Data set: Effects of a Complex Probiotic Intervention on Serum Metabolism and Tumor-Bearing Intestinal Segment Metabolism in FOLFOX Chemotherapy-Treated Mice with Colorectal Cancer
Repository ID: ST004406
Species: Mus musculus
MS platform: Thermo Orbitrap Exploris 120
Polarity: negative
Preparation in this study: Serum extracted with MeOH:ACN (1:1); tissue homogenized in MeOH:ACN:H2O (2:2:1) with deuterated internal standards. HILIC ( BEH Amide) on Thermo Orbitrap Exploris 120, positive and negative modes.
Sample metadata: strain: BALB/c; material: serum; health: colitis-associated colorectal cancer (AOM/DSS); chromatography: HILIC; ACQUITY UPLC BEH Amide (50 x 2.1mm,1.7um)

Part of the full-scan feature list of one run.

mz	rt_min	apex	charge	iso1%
146.965	0.18	1.8e6	-	-
353.825	0.21	5.4e6	-	-
141.016	0.21	4.1e6	-	-
203.001	0.22	4.8e7	1	7
349.001	0.22	2.6e7	1	18
335.058	0.22	2.1e7	-	-
204.980	0.22	2.0e7	-	-
245.011	0.22	3.0e6	-	-
465.302	0.23	1.6e9	1	30
187.006	0.23	1.3e9	1	7
172.991	0.23	4.9e8	1	6
201.022	0.23	3.1e8	1	10
321.042	0.23	2.7e8	1	15
188.985	0.23	2.2e8	1	6
479.318	0.23	6.5e7	1	32
477.302	0.23	3.5e7	-	-
333.006	0.23	2.8e7	1	15
493.333	0.23	2.7e7	-	-
259.081	0.23	9.0e6	-	-
337.037	0.23	8.5e6	1	30
491.318	0.23	8.4e6	-	-
93.034	0.23	7.7e6	-	-
363.016	0.23	7.2e6	-	-
265.147	0.23	7.2e6	-	-
505.333	0.23	5.4e6	-	-
245.047	0.23	5.0e6	-	-
547.304	0.23	5.0e6	-	-
109.029	0.23	3.5e6	-	-
311.167	0.24	3.9e7	1	22
325.183	0.24	3.9e7	1	20
339.198	0.24	2.5e7	1	19
153.018	0.24	7.2e6	-	-
481.296	0.24	5.0e6	-	-
353.032	0.24	2.9e6	-	-
80.964	0.24	2.2e6	-	-
247.027	0.24	2.2e6	-	-
212.001	0.25	4.0e9	1	8
425.010	0.25	3.0e7	1	13
79.957	0.25	1.9e7	-	-
446.992	0.25	1.7e7	1	22
291.957	0.25	1.3e7	-	-
297.151	0.25	1.3e7	-	-
462.965	0.25	9.8e6	-	-
79.955	0.25	9.5e6	-	-
132.045	0.25	8.5e6	-	-
112.985	0.25	4.6e6	-	-
126.904	0.25	3.4e6	-	-
509.328	0.25	2.7e6	-	-
574.448	0.26	2.0e7	1	47
425.162	0.26	2.0e7	-	-
602.444	0.26	1.3e7	-	-
677.532	0.26	1.3e7	1	38
588.464	0.26	1.3e7	1	38
616.459	0.26	1.0e7	-	-
675.517	0.26	8.9e6	1	48
223.027	0.26	8.3e6	-	-
498.099	0.26	6.7e6	-	-
470.068	0.26	6.7e6	-	-
239.059	0.26	6.2e6	-	-
1010.752	0.26	5.9e6	-	-
653.533	0.26	5.8e6	-	-
227.996	0.26	5.5e6	-	-
313.077	0.26	5.0e6	-	-
165.040	0.26	4.7e6	-	-
233.011	0.26	3.9e6	-	-
294.004	0.26	2.3e6	-	-
206.996	0.26	2.0e6	-	-
653.298	0.27	1.7e7	-	-
217.017	0.27	1.1e7	-	-
627.518	0.27	5.2e6	-	-
279.994	0.27	4.3e6	-	-
202.017	0.27	1.9e6	-	-
239.128	0.29	4.4e7	-	-
181.991	0.29	4.3e7	-	-
158.060	0.29	3.1e7	-	-
195.138	0.30	3.2e7	-	-
279.232	0.31	2.9e9	1	19
281.247	0.31	2.2e9	1	19
327.232	0.31	1.0e9	1	24
303.232	0.31	9.2e8	-	-
283.263	0.31	5.7e8	1	18
561.487	0.31	1.3e8	-	-
309.279	0.31	1.1e8	-	-
305.247	0.31	9.3e7	-	-
559.471	0.31	7.7e7	-	-
137.024	0.31	7.2e7	-	-
535.471	0.31	6.0e7	-	-
307.263	0.31	4.3e7	-	-
293.175	0.31	3.7e7	-	-
295.226	0.31	2.8e7	-	-
311.294	0.31	2.6e7	1	17
297.242	0.31	2.4e7	-	-
355.263	0.31	2.3e7	-	-
335.221	0.31	1.5e7	-	-
267.231	0.31	1.5e7	-	-
297.279	0.31	1.4e7	-	-
357.279	0.31	1.3e7	-	-
533.456	0.31	1.2e7	-	-
367.356	0.31	8.9e6	-	-
293.211	0.31	7.4e6	-	-
337.309	0.31	6.8e6	-	-
237.148	0.31	5.5e6	-	-
359.294	0.31	4.6e6	-	-
365.341	0.31	4.5e6	-	-
353.341	0.31	2.0e6	-	-
840.572	0.32	1.4e7	-	-
774.540	0.32	7.7e6	-	-
295.262	0.32	6.5e6	-	-
750.540	0.32	5.8e6	-	-
776.555	0.32	4.2e6	-	-
748.525	0.32	3.7e6	-	-
157.123	0.32	2.8e6	-	-
819.548	0.33	5.3e6	-	-
1042.832	0.33	1.8e6	-	-
1064.820	0.34	5.6e6	-	-
1066.836	0.34	4.8e6	1	57
361.235	0.34	3.5e6	-	-
146.965	0.34	1.9e6	-	-
375.219	0.35	1.0e7	1	25
377.235	0.35	1.0e7	1	24
249.006	0.35	4.9e6	-	-
427.268	0.35	4.5e6	-	-
429.284	0.35	4.3e6	-	-
1039.808	0.35	3.5e6	-	-
379.251	0.35	3.0e6	-	-
363.250	0.35	3.0e6	-	-
1088.818	0.35	2.8e6	1	64
254.981	0.36	3.4e7	1	6
429.193	0.36	5.8e6	1	28
649.445	0.36	2.4e6	-	-
599.443	0.36	1.9e6	-	-
597.427	0.36	1.8e6	-	-
583.470	0.37	1.2e7	-	-
585.486	0.37	9.4e6	-	-
587.501	0.37	4.3e6	-	-
673.445	0.37	4.1e6	-	-
581.453	0.37	3.9e6	1	57
605.453	0.37	3.3e6	-	-
611.501	0.37	2.9e6	-	-
653.452	0.37	2.4e6	-	-
327.231	0.39	5.3e8	1	23
277.216	0.39	1.6e8	1	20
559.471	0.39	6.0e7	1	36
269.247	0.39	2.7e7	-	-
344.152	0.39	2.2e7	1	15
655.470	0.39	1.8e7	1	49
631.470	0.39	1.4e7	1	45
607.471	0.39	1.3e7	1	49
539.502	0.39	1.1e7	1	43
584.474	0.39	7.5e6	-	-
609.485	0.39	7.5e6	1	55
558.459	0.39	3.4e6	-	-
567.533	0.39	3.1e6	-	-
255.232	0.40	1.6e9	1	17
253.216	0.40	1.5e8	-	-
227.201	0.40	9.8e7	1	16
535.471	0.40	5.0e7	1	40
511.471	0.40	3.5e7	1	32
241.216	0.40	2.0e7	1	17
427.178	0.40	1.9e7	1	22
533.455	0.40	1.2e7	1	41
171.055	0.40	1.1e7	-	-
251.201	0.40	9.1e6	-	-
263.022	0.40	8.7e6	-	-
249.185	0.40	7.9e6	-	-
351.219	0.40	7.5e6	-	-
509.455	0.40	6.2e6	-	-
275.200	0.40	3.6e6	-	-
167.061	0.40	3.6e6	-	-
317.211	0.41	7.3e7	1	24
347.258	0.41	2.5e7	-	-
199.169	0.41	2.4e7	-	-
345.242	0.41	2.4e7	-	-
225.185	0.41	1.6e7	-	-
223.169	0.41	1.4e7	-	-
403.268	0.41	6.0e6	-	-
197.154	0.41	5.4e6	-	-
87.008	0.41	2.9e6	-	-
762.503	0.41	2.6e6	-	-
148.040	0.41	1.9e6	-	-
319.226	0.42	1.5e9	1	22
343.226	0.42	1.1e8	1	27
883.530	0.42	3.5e7	1	48
271.227	0.42	1.9e7	1	16
321.242	0.42	1.3e7	-	-
171.138	0.42	6.7e6	-	-
183.138	0.42	3.8e6	-	-
401.229	0.42	2.8e6	-	-
235.133	0.42	2.0e6	-	-
297.242	0.43	8.1e7	1	19
157.123	0.43	7.9e7	-	-
295.226	0.43	6.5e7	1	20
221.154	0.43	8.5e6	-	-
359.221	0.43	6.2e6	-	-
169.123	0.43	6.2e6	-	-
149.024	0.43	4.7e6	-	-
300.261	0.43	2.7e6	-	-
265.180	0.43	2.3e6	-	-
747.515	0.43	2.1e6	1	56
309.205	0.43	1.9e6	-	-
327.289	0.43	1.8e6	-	-
335.221	0.44	3.4e7	1	21
279.195	0.44	1.8e7	-	-
241.180	0.44	1.3e7	1	14
239.164	0.44	1.1e7	-	-
158.201	0.44	8.9e6	-	-
185.117	0.44	8.2e6	-	-
269.211	0.44	6.9e6	-	-
267.195	0.44	6.4e6	1	13
333.206	0.44	5.5e6	-	-
431.209	0.45	1.5e7	1	25
143.107	0.45	6.3e6	-	-
447.133	0.45	6.2e6	-	-
196.028	0.45	2.9e6	-	-
311.221	0.45	2.6e6	1	18
243.195	0.45	2.2e6	-	-
337.237	0.45	2.2e6	1	25
251.128	0.46	4.9e6	1	14
331.190	0.46	1.8e6	-	-
202.050	0.47	2.6e7	1	12
313.237	0.47	6.5e6	1	21
182.824	0.47	3.1e6	-	-
213.149	0.47	2.3e6	-	-
242.048	0.47	2.3e6	-	-
78.919	0.48	1.1e8	-	-
115.040	0.48	7.0e7	1	6
455.315	0.48	4.1e6	1	29
864.508	0.48	2.4e6	1	41
836.477	0.48	2.0e6	1	45
129.092	0.48	1.9e6	-	-
80.916	0.50	1.2e8	-	-
253.143	0.51	8.6e6	1	15
207.102	0.51	5.3e6	1	15
359.185	0.51	3.3e6	1	26
141.016	0.53	3.3e6	-	-
315.253	0.53	2.9e6	1	19
904.641	0.53	2.0e6	-	-
164.035	0.54	4.7e6	1	9
876.609	0.54	4.4e6	1	60
87.008	0.54	4.0e6	-	-
906.658	0.54	2.6e6	-	-
183.065	0.54	2.4e6	-	-
115.076	0.54	2.3e6	-	-
880.643	0.54	1.9e6	1	47
89.024	0.55	6.0e6	-	-
852.609	0.55	4.8e6	1	53
848.578	0.55	2.9e6	1	53
878.629	0.55	2.7e6	1	60
850.593	0.55	2.4e6	1	65
895.578	0.55	1.9e6	1	48
868.603	0.56	1.1e8	1	51
892.603	0.56	4.4e7	1	55
802.572	0.56	1.6e7	1	53
890.588	0.56	1.5e7	1	56
824.577	0.56	4.7e6	1	45
96.512	0.56	4.5e6	-	-
871.578	0.56	4.1e6	1	44
882.615	0.56	2.5e6	1	48
96.623	0.56	2.2e6	-	-
888.571	0.56	2.1e6	1	54
800.555	0.56	1.9e6	1	54
864.572	0.57	8.6e7	1	54
774.541	0.57	7.4e7	1	46
111.019	0.57	1.7e7	-	-
804.586	0.57	1.6e7	1	50
772.525	0.57	1.2e7	1	51
854.584	0.57	5.6e6	1	44
93.397	0.57	3.6e6	-	-
96.064	0.57	3.5e6	-	-
86.060	0.57	3.1e6	-	-
826.595	0.57	3.1e6	1	48
248.079	0.57	2.9e6	2	25
878.581	0.57	2.2e6	1	59
952.587	0.57	2.1e6	1	42
96.175	0.57	1.9e6	-	-
840.572	0.58	1.1e8	1	53
746.510	0.58	6.7e7	1	50
750.541	0.58	6.0e7	1	46
776.555	0.58	4.0e7	1	43
778.571	0.58	2.3e7	1	46
760.525	0.58	2.9e6	1	56
928.587	0.58	2.9e6	1	57
736.525	0.58	2.9e6	1	49
82.946	0.58	2.8e6	-	-
808.618	0.58	2.7e6	-	-
843.548	0.58	2.7e6	-	-
83.394	0.58	2.5e6	-	-
93.509	0.58	2.2e6	-	-
838.556	0.58	2.0e6	1	49
924.556	0.58	1.9e6	1	53
844.603	0.60	1.4e8	1	52
722.510	0.60	4.5e7	1	48
748.524	0.60	3.3e7	1	44
752.555	0.60	2.3e7	1	45
780.587	0.60	1.7e7	1	46
93.845	0.60	5.8e6	-	-
790.534	0.60	4.0e6	1	49
847.579	0.60	3.9e6	-	-
858.618	0.60	3.6e6	1	54
93.957	0.60	2.8e6	-	-
900.556	0.60	2.3e6	1	49
90.842	0.60	2.2e6	-	-
80.279	0.60	2.0e6	-	-
830.587	0.61	6.8e6	1	43
149.060	0.61	3.9e6	1	9
241.082	0.61	3.3e6	1	16
816.573	0.62	2.7e8	1	49
90.842	0.62	5.5e6	-	-
814.556	0.62	2.4e6	1	55
90.954	0.62	1.9e6	-	-
819.549	0.63	8.0e6	1	48
726.541	0.64	2.0e7	1	44
698.510	0.64	1.5e7	1	40
766.536	0.64	1.3e7	1	49
762.504	0.64	7.2e6	1	45
754.569	0.64	6.3e6	1	37
725.528	0.64	4.7e6	-	-
764.516	0.64	3.4e6	-	-
115.040	0.64	3.2e6	-	-
501.298	0.64	2.4e6	1	26
742.536	0.65	2.7e7	1	45
728.556	0.65	2.6e7	1	45
792.573	0.65	1.6e7	1	48
700.525	0.65	1.3e7	1	43
714.505	0.65	1.2e7	1	36
188.071	0.65	1.1e7	1	9
756.588	0.65	1.1e7	1	53
716.520	0.65	8.8e6	1	37
738.504	0.65	7.1e6	1	49
165.055	0.65	6.6e6	1	9
740.519	0.65	6.3e6	1	38
702.540	0.65	5.1e6	1	40
271.190	0.65	4.5e6	1	18
782.598	0.65	3.8e6	1	38
333.206	0.65	3.2e6	1	25
171.102	0.65	2.5e6	-	-
906.605	0.65	1.8e6	1	59
281.247	0.66	1.6e7	-	-
283.263	0.66	8.4e6	1	25
122.975	0.66	4.2e6	-	-
101.024	0.66	4.0e6	-	-
287.221	0.66	3.7e6	1	14
256.235	0.66	3.7e6	-	-
280.235	0.66	3.3e6	-	-
285.206	0.66	3.0e6	1	14
159.102	0.66	2.8e6	-	-
99.008	0.66	2.0e6	-	-
307.093	0.66	2.0e6	-	-
463.341	0.66	2.0e6	1	43
884.533	0.66	1.9e6	1	46
226.144	0.66	1.8e6	-	-
87.008	0.67	2.0e7	-	-
131.034	0.67	1.8e7	1	6
89.024	0.67	1.4e7	1	5
177.040	0.67	1.3e7	1	7
149.045	0.67	1.1e7	1	7
85.029	0.67	9.1e6	1	5
121.029	0.67	6.8e6	1	9
71.013	0.67	6.7e6	-	-
457.279	0.67	5.0e6	1	26
459.295	0.67	4.3e6	1	30
433.279	0.67	3.6e6	1	22
94.980	0.67	2.5e6	-	-
898.576	0.67	2.4e6	1	67
113.024	0.68	3.9e7	1	5
498.288	0.68	8.6e6	1	30
287.087	0.68	4.0e6	1	12
117.019	0.68	3.6e6	-	-
355.087	0.68	3.5e6	1	15
111.019	0.68	3.4e6	-	-
934.596	0.68	3.1e6	1	58
237.060	0.68	2.4e6	-	-
227.066	0.69	1.0e7	1	11
213.016	0.69	4.2e6	-	-
257.175	0.71	3.1e6	1	17
141.016	0.72	4.2e6	-	-
131.071	0.72	2.5e6	-	-
225.112	0.72	2.1e6	1	16
242.175	0.73	2.3e6	1	15
180.033	0.75	2.0e6	-	-
509.287	0.75	1.9e6	1	30
844.566	0.77	3.7e6	1	54
507.271	0.77	2.4e6	1	24
846.578	0.77	2.2e6	-	-
872.598	0.81	2.8e6	1	53
287.015	0.82	1.9e6	1	11
265.055	0.83	1.0e7	1	11
280.066	0.83	2.4e6	-	-
169.011	0.85	1.9e6	-	-
197.006	0.86	4.0e6	1	6
255.045	0.86	2.4e6	1	9
87.008	0.88	1.4e8	1	4
117.055	0.88	2.1e6	-	-
307.028	0.90	3.3e6	1	10
197.031	0.93	1.6e8	1	7
417.050	0.93	1.3e7	1	14
433.024	0.93	7.4e6	1	13
117.055	0.93	4.7e6	-	-
653.044	0.93	3.0e6	1	24
637.070	0.93	2.5e6	1	24
